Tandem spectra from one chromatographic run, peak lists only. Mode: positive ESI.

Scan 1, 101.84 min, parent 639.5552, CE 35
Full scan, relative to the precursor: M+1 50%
major [>20%] | 371.375	389.326	611.569	621.535
moderate [5-20%] | 311.860	369.279	373.123	375.258	387.263	406.882	563.059	565.338	593.321	601.671	622.875
minor [<5%] | 271.185	583.596	603.615

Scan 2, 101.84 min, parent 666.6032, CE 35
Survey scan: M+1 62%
major [>20%] | 189.223	594.781	605.317	609.696	617.545	621.095	630.834
moderate [5-20%] | 433.799	475.099	610.467	648.755

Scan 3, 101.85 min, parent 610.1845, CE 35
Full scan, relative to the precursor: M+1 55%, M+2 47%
major [>20%] | 355.008	356.160
moderate [5-20%] | 267.136	268.134	281.185	282.192	338.113	370.764	490.011	541.290	549.482	565.512
minor [<5%] | 349.133	376.876	382.686	555.409	592.707	594.112

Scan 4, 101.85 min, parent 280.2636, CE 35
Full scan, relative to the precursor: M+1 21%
major [>20%] | 245.168	263.215
moderate [5-20%] | 249.092
minor [<5%] | 156.078	179.071	184.058

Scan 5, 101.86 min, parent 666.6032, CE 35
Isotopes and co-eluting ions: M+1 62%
major [>20%] | 258.940	263.319	340.929	369.219	389.014	399.454	416.956	423.295	428.298	455.342	483.359	499.486	511.406	529.416	580.104	631.632

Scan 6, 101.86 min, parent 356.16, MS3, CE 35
major [>20%] | 267.039	268.101
moderate [5-20%] | 286.057
minor [<5%] | 308.867

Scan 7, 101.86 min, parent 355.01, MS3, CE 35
major [>20%] | 267.082
moderate [5-20%] | 339.120
minor [<5%] | 285.036

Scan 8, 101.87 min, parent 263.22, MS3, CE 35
major [>20%] | 245.281
moderate [5-20%] | 160.989	164.958	175.230
minor [<5%] | 81.068	109.070	121.133	135.066	149.024	163.113

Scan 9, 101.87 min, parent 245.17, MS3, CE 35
major [>20%] | 104.800	118.809	121.178	135.111	149.169	161.128	163.243	175.275	179.256	189.155
moderate [5-20%] | 94.706	132.874

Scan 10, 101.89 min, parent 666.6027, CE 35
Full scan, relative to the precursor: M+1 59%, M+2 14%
major [>20%] | 435.034	533.463	565.228	578.115	600.512	631.294
moderate [5-20%] | 561.675

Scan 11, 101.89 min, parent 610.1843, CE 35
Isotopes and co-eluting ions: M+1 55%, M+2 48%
major [>20%] | 355.074	356.032
moderate [5-20%] | 221.028	266.017	268.060	281.286	282.154	286.313	297.266	372.369	506.915	577.827	579.509	592.554	593.488
minor [<5%] | 239.155	252.081	574.392

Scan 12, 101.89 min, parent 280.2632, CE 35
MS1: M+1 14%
major [>20%] | 245.308	248.989	263.240
moderate [5-20%] | 179.141	262.166	265.120
minor [<5%] | 156.186	170.055	184.237

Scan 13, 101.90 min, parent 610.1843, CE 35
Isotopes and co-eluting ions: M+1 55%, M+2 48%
major [>20%] | 267.208	355.058	356.170	357.148
moderate [5-20%] | 268.144	269.231	281.223	283.083	287.181	370.986	373.102	415.271	579.071	593.284	594.544	595.272
minor [<5%] | 389.114	411.072

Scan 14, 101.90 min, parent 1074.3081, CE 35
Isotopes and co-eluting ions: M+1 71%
major [>20%] | 366.040	667.563	696.475	1055.624

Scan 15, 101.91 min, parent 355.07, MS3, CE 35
major [>20%] | 267.074
moderate [5-20%] | 285.023
minor [<5%] | 339.105

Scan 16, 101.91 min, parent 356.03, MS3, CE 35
major [>20%] | 267.176	268.090	285.062
moderate [5-20%] | 285.874
minor [<5%] | 269.997	308.971

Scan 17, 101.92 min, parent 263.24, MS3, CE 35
major [>20%] | 245.247
moderate [5-20%] | 133.234	147.204	162.778	174.989	179.077	205.051
minor [<5%] | 135.256	161.101	217.048

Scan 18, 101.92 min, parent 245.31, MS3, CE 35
major [>20%] | 120.983	147.132	148.776	152.548	160.922	189.073	203.302	217.291
moderate [5-20%] | 119.113	175.198

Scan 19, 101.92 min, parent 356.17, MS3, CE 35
major [>20%] | 267.162	268.097	269.042	286.010
minor [<5%] | 308.750

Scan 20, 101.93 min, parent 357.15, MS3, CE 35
major [>20%] | 269.115
moderate [5-20%] | 266.947	287.154	310.030
minor [<5%] | 267.890

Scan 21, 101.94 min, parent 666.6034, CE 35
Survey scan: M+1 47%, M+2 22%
major [>20%] | 402.873	462.858	548.249	553.438	571.440	610.540	620.115
moderate [5-20%] | 620.823	635.752

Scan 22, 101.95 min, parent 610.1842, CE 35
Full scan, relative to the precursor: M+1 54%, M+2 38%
major [>20%] | 355.086	356.196
moderate [5-20%] | 267.057	268.111	281.203	282.018	592.256	593.134
minor [<5%] | 221.198	222.054	490.067	565.143

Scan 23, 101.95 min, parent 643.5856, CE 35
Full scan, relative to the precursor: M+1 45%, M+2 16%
major [>20%] | 383.289	387.124	431.070	433.045	507.366	566.115	573.068	625.410	626.436
moderate [5-20%] | 222.095	251.932	323.991	350.942	410.985	434.451	458.805	511.367	624.439

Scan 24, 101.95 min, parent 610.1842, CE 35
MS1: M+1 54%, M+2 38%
major [>20%] | 267.016	355.000	356.220	357.238	595.236
moderate [5-20%] | 268.016	269.159	281.175	282.081	372.941	555.594	581.202	592.945
minor [<5%] | 286.023	371.114	397.136	415.065	577.672

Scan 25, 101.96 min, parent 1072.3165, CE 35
major [>20%] | 372.198	629.062

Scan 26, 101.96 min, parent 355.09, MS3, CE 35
major [>20%] | 267.072
moderate [5-20%] | 284.960
minor [<5%] | 286.230

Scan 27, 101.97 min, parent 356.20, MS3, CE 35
major [>20%] | 267.099	268.019	285.836	308.972
moderate [5-20%] | 285.045	294.715

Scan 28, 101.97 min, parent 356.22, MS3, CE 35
major [>20%] | 266.912	267.980	268.989	286.267
moderate [5-20%] | 269.973	287.198

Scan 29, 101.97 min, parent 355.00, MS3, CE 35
major [>20%] | 267.008
moderate [5-20%] | 284.810	339.170

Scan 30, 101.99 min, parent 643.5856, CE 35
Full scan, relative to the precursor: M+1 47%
major [>20%] | 300.123	494.676	515.365	532.197	559.207	573.343	607.362	612.362	626.145	627.536

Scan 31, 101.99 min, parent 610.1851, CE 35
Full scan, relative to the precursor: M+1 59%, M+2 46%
major [>20%] | 281.174	355.163	356.144	357.206	594.001	595.275
moderate [5-20%] | 221.223	267.009	268.098	269.084	282.169	307.005	371.204	491.086	555.428	578.064	578.884	581.164

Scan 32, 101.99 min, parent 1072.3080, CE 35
major [>20%] | 523.563	625.349	731.725	829.314	1009.451	1019.280

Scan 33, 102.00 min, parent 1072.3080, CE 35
major [>20%] | 358.990	664.736	996.073

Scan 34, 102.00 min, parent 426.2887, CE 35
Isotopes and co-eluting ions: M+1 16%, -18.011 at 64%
major [>20%] | 143.125	163.006	201.047	281.093	335.927	384.383	397.665	405.287	407.398	408.331
moderate [5-20%] | 141.919	154.958	206.052	249.188	263.284	337.332	375.057	395.291

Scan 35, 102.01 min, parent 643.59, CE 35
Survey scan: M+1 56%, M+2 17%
major [>20%] | 434.001	508.454	625.394	626.172
moderate [5-20%] | 220.903	246.954	372.178	418.453	430.405	454.882	459.082	492.120	569.016	572.883	594.267	611.032	612.243	614.712

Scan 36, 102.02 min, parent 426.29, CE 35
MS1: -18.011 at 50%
major [>20%] | 372.239	407.947
moderate [5-20%] | 171.107	186.859	281.351	331.068	357.202	366.449	373.279	390.962	394.328	408.775
minor [<5%] | 233.979	339.188	409.377

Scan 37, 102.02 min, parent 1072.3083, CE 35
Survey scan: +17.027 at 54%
major [>20%] | 975.456	1055.078

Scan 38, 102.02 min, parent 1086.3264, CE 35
major [>20%] | 355.006	356.242	429.056	625.300	683.147	731.822	893.273	900.503	939.230	941.401	1069.304

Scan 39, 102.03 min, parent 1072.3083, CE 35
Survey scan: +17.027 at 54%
major [>20%] | 290.235	462.154	507.178

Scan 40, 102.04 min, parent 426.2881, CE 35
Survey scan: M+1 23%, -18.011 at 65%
major [>20%] | 233.230	326.240	341.219	359.008	384.273	408.385
moderate [5-20%] | 161.189	172.879	189.108	281.303	297.290	379.706	381.038
minor [<5%] | 186.017	304.331

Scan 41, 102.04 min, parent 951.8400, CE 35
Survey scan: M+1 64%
major [>20%] | 936.013
moderate [5-20%] | 383.980	753.401
minor [<5%] | 430.975

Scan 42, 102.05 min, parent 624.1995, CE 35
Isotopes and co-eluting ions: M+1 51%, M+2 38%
major [>20%] | 264.115	607.400
moderate [5-20%] | 560.574	573.578	575.387

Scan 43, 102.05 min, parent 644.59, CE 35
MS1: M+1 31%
major [>20%] | 523.124	608.428	627.136
moderate [5-20%] | 289.191	383.410	464.225	467.978	523.883	528.504	536.293	559.026	566.237	577.438	595.353	609.288	625.990
minor [<5%] | 591.110	598.378

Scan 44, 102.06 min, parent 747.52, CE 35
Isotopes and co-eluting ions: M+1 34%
major [>20%] | 460.253	612.177	627.646	663.549
moderate [5-20%] | 243.201	292.927	385.455	422.274	423.306	611.172	636.387	699.723	714.469	716.271	730.101

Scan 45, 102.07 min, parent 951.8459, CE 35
major [>20%] | 431.124	765.346	789.507	935.825
moderate [5-20%] | 472.553	560.033	697.658	905.969

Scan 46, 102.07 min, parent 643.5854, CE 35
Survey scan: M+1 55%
major [>20%] | 523.066	626.674	627.298
moderate [5-20%] | 201.067	292.893	301.971	327.050	343.223	355.311	398.892	483.391	486.573	574.084	577.332	595.058	601.449	609.158
minor [<5%] | 230.936

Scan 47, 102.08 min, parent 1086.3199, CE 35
major [>20%] | 446.227	577.790	1009.819	1030.672	1050.790	1070.001

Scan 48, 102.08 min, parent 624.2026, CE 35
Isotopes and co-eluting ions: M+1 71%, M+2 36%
major [>20%] | 354.889	413.500	448.284	477.530	543.514	557.288	578.465	593.407	605.568
moderate [5-20%] | 607.111

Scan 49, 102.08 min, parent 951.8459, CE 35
major [>20%] | 715.510	831.332	935.461	936.963
moderate [5-20%] | 353.147	402.846	450.291	459.254	477.074	566.818	643.626	684.508	697.682	726.819	727.501	755.683	779.689	897.771

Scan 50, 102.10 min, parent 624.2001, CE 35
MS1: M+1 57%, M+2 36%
major [>20%] | 265.152	272.336	327.141	355.129	384.040	393.319	469.166	484.545	541.417	562.882	565.179	567.172	581.456	583.425	593.296	605.242	606.863
moderate [5-20%] | 359.204

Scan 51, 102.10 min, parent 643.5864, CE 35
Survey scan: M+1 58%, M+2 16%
major [>20%] | 392.276	523.140	608.405	627.091
moderate [5-20%] | 351.866	371.338	468.248	489.730	516.583	576.894	609.031

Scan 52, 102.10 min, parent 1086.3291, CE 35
major [>20%] | 327.020	354.967	428.799	430.842	1044.066	1070.064
moderate [5-20%] | 362.158	503.651	935.689	1073.602

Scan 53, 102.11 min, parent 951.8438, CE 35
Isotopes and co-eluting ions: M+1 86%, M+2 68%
major [>20%] | 935.827
moderate [5-20%] | 293.111	695.229	697.494	701.279	712.448	726.595	779.721	885.045
minor [<5%] | 428.749	503.382	639.788	803.421	932.421

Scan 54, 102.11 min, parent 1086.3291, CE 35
major [>20%] | 348.919	355.785	371.279	429.138	447.724	696.377	820.752	1070.823

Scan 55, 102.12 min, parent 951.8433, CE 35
major [>20%] | 934.905	935.784	936.983
moderate [5-20%] | 329.237	431.694	477.298	698.341	765.424	831.356	917.772
minor [<5%] | 346.272	397.277	521.153	565.266	721.346	773.518	889.389	891.525

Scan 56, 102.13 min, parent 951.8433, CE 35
major [>20%] | 478.129	687.235	757.747	935.546	936.437	937.236	938.040
moderate [5-20%] | 312.085	328.737	488.863	611.385	799.398	804.380	822.529	831.880	850.852	852.747	899.604

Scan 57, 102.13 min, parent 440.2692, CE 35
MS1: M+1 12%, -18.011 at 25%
major [>20%] | 112.020	213.212	276.906	281.272	288.161	313.364	371.271	384.104	409.478	422.166	423.385
moderate [5-20%] | 130.979	133.104	249.239	267.188	391.474

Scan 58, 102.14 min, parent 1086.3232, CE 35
major [>20%] | 311.137	371.043	445.069	503.438	567.356	636.876	654.100	993.574	998.154	1019.311	1036.729	1051.141	1054.959	1057.859	1067.711

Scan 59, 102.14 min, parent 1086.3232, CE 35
major [>20%] | 325.939	331.068	585.250	757.640	818.650	1038.614

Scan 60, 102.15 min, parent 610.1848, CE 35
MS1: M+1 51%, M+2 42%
major [>20%] | 355.124
moderate [5-20%] | 267.059	281.125	371.048	591.659
minor [<5%] | 221.192

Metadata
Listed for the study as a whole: food metagenome, blank sample
Acquired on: LTQ-FT (Thermo Fisher Scientific)
Sample: organism: food metagenome; food: Honey
Project: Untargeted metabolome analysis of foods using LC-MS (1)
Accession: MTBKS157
